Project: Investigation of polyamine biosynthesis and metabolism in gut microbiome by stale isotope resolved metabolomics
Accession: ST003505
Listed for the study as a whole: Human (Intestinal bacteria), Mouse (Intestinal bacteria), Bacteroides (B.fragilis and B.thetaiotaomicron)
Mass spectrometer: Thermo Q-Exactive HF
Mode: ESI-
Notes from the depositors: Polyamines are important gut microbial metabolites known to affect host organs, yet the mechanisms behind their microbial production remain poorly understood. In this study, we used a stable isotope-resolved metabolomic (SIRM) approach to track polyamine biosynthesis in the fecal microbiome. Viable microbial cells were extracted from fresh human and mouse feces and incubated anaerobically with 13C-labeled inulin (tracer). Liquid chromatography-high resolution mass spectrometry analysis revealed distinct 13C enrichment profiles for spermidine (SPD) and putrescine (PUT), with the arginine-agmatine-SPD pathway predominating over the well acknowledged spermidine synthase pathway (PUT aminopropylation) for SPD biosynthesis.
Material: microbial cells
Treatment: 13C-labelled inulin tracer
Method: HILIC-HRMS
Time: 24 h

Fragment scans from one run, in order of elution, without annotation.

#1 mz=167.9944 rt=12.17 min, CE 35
{(68.9936,100%)  (69.9970,3%)  (71.0117,17%)  (80.9630,5%)  (150.9682,21%)}

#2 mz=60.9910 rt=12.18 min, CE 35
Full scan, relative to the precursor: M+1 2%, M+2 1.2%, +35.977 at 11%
{(50.0093,1%)  (60.9911,100%)}

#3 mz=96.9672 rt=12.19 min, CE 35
{(78.9568,100%)  (96.9673,19%)}

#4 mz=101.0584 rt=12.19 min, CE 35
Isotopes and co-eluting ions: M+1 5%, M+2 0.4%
{(56.9938,5%)  (60.9910,2%)  (101.0585,100%)}

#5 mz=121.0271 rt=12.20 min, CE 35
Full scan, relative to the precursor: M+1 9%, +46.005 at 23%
{(93.0323,100%)  (94.0356,6%)  (121.0271,42%)}

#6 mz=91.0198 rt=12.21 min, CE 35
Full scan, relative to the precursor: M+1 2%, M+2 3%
{(59.9652,4%)  (74.9886,100%)  (75.9601,4%)  (75.9883,4%)  (91.0198,27%)}

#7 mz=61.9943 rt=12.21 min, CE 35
{(60.9911,100%)  (61.9863,55%)}

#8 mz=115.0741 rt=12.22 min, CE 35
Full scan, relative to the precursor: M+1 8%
{(59.0115,2%)  (71.0117,16%)  (83.0116,25%)  (84.0783,1%)  (100.0529,1%)  (115.0741,100%)}

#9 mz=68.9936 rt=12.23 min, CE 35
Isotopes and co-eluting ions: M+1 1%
{(59.0388,1%)  (68.9936,100%)}

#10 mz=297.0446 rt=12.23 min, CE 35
{(92.9991,5%)  (149.0071,95%)  (150.0063,7%)  (223.0258,5%)  (264.9823,49%)  (265.9828,8%)  (281.0132,29%)  (282.0135,4%)  (282.9930,13%)  (297.0446,100%)}

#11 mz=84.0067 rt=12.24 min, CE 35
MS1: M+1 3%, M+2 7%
{(52.7189,61%)  (53.2840,71%)  (57.9913,100%)  (58.9122,72%)  (60.4098,74%)  (78.3765,81%)}

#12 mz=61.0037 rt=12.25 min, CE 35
{(60.9911,100%)}

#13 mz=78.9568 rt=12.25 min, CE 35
{(78.9168,2%)  (78.9568,100%)  (78.9771,1%)}

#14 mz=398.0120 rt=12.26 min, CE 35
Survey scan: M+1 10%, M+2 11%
{(64.9504,36%)  (74.0048,100%)  (86.0225,23%)  (109.0384,26%)  (120.0101,27%)  (123.0541,70%)  (151.9821,32%)  (155.0261,84%)  (201.0316,44%)  (233.0037,28%)}

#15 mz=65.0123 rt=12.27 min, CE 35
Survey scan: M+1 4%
{(63.9906,1%)  (64.0046,1%)  (65.0124,100%)}

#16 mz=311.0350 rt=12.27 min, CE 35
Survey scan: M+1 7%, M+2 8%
{(58.9940,8%)  (102.9836,100%)  (103.9874,2%)  (120.0100,17%)  (146.0259,2%)  (190.0155,25%)}

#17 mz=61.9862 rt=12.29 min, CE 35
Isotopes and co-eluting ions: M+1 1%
{(53.2813,2%)  (57.6696,2%)  (61.9863,100%)}

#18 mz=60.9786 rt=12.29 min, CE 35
{(60.9911,100%)}

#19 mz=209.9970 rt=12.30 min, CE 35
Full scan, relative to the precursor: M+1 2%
{(68.9937,100%)  (80.9629,67%)  (104.9935,22%)  (112.9347,43%)  (121.0269,21%)  (122.0224,16%)  (129.0170,50%)  (142.9903,26%)  (166.0523,64%)  (166.9914,68%)}

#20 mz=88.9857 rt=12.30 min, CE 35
{(58.0665,4%)  (60.9911,100%)  (88.9857,63%)}

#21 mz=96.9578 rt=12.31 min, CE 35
{(78.9568,100%)  (96.9578,24%)}

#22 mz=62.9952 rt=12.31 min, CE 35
{(61.9863,100%)  (62.9953,10%)}

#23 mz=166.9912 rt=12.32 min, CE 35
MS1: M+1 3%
{(68.9936,100%)  (166.9912,6%)}

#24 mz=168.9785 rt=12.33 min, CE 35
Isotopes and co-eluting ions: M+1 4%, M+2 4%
{(68.9936,98%)  (69.9969,43%)  (71.0117,85%)  (79.9373,6%)  (80.9629,24%)  (87.0065,26%)  (96.9402,8%)  (120.9942,8%)  (150.9682,87%)  (168.9787,100%)}

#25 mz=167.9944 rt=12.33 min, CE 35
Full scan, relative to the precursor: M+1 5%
{(68.9936,100%)  (69.9969,3%)  (71.0117,2%)  (150.9682,3%)}

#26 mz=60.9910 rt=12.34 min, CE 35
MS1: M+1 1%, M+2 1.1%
{(60.9911,100%)}

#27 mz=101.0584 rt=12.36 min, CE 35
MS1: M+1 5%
{(56.9938,7%)  (60.9910,2%)  (101.0585,100%)}

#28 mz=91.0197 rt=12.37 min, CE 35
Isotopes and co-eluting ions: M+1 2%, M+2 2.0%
{(59.9651,4%)  (74.9886,100%)  (75.9598,5%)  (75.9880,4%)  (91.0198,31%)}

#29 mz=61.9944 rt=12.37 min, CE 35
{(60.9911,100%)  (61.9863,44%)}

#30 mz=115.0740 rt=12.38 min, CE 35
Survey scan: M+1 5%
{(59.0117,1%)  (68.9933,1%)  (71.0117,15%)  (83.0116,24%)  (84.0146,1%)  (113.1023,1%)  (115.0741,100%)}

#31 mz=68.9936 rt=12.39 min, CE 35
{(68.0121,1%)  (68.9936,100%)}

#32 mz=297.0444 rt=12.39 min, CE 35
{(92.9991,3%)  (149.0071,100%)  (150.0069,7%)  (223.0257,4%)  (264.9821,55%)  (265.9820,10%)  (281.0134,23%)  (282.0138,6%)  (282.9926,10%)  (297.0446,73%)}

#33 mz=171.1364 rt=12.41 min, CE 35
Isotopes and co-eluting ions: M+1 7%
{(78.9565,2%)  (96.9570,1%)  (98.9356,2%)  (99.9234,8%)  (115.9185,1%)  (127.0741,8%)  (127.9785,1%)  (128.0775,1%)  (171.1365,100%)}

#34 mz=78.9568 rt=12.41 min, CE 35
{(78.9167,2%)  (78.9568,100%)  (78.9773,1%)}

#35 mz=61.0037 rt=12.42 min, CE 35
{(53.0561,92%)  (55.2546,100%)  (55.8828,84%)}

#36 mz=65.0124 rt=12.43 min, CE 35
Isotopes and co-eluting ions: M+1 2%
{(63.9905,1%)  (64.0046,1%)  (65.0124,100%)}

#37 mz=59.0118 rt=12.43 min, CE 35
{(59.0118,100%)}

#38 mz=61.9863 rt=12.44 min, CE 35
{(60.9911,100%)  (61.9863,40%)}

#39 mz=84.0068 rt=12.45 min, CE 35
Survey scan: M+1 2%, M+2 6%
{(53.8240,74%)  (57.9914,100%)  (66.5932,82%)  (80.0896,70%)}

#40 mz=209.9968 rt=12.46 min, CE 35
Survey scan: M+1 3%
{(68.9936,87%)  (80.9633,9%)  (96.9578,13%)  (104.9932,38%)  (112.9351,100%)  (121.0271,15%)  (142.9906,16%)  (166.0518,37%)  (166.9914,43%)  (170.9851,15%)}

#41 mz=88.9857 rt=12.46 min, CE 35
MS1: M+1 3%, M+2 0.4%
{(55.9034,2%)  (60.9911,100%)  (88.9858,63%)}

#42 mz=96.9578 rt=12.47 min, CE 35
{(78.9569,2%)  (79.9551,3%)  (96.9578,100%)}

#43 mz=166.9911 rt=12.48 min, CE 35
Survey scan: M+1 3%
{(68.9936,100%)  (166.9910,8%)}

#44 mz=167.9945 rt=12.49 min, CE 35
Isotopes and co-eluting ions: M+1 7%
{(68.9936,100%)  (69.9969,3%)  (96.9400,4%)}

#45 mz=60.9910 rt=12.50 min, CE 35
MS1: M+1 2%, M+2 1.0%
{(60.9911,100%)}

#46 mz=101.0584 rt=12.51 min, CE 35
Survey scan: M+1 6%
{(56.9937,1%)  (77.9577,1%)  (101.0585,100%)}

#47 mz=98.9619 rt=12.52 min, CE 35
{(81.9509,20%)  (98.9618,100%)}

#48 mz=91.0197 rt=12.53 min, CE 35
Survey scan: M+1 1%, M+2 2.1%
{(59.9653,6%)  (74.9886,100%)  (75.9600,4%)  (75.9881,4%)  (91.0198,27%)}

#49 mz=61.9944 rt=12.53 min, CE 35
{(60.9911,100%)  (61.9863,38%)}

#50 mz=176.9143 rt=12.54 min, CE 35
{(96.9578,100%)  (98.0225,2%)  (176.9139,5%)}

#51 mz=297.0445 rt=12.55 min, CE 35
{(92.9990,4%)  (149.0071,100%)  (150.0069,8%)  (223.0256,6%)  (264.9821,42%)  (265.9828,7%)  (281.0133,22%)  (282.0137,4%)  (282.9926,11%)  (297.0445,59%)}

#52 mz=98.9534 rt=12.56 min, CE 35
{(81.9509,3%)  (98.9536,100%)}

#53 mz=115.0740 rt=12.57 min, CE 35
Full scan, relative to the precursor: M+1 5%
{(55.8919,1%)  (59.0116,2%)  (67.8811,1%)  (71.0117,15%)  (71.0479,1%)  (83.0115,22%)  (115.0741,100%)}

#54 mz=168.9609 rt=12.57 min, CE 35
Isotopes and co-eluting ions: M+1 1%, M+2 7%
{(68.9936,65%)  (69.9969,27%)  (71.0117,9%)  (78.9568,4%)  (96.9400,100%)  (168.9610,31%)}

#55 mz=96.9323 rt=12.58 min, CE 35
{(78.9568,42%)  (79.9551,100%)  (96.9328,22%)}

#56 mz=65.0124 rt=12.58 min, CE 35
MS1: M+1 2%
{(63.9905,1%)  (64.0046,1%)  (65.0124,100%)}

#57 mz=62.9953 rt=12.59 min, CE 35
{(61.9863,100%)  (62.9953,13%)}

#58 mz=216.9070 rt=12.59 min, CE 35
{(96.9578,100%)  (216.9074,2%)}

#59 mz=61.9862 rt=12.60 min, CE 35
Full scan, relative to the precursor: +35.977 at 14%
{(60.9911,100%)  (61.9863,41%)}

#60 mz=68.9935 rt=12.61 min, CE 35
{(50.0015,1%)  (67.0669,1%)  (68.9936,100%)}
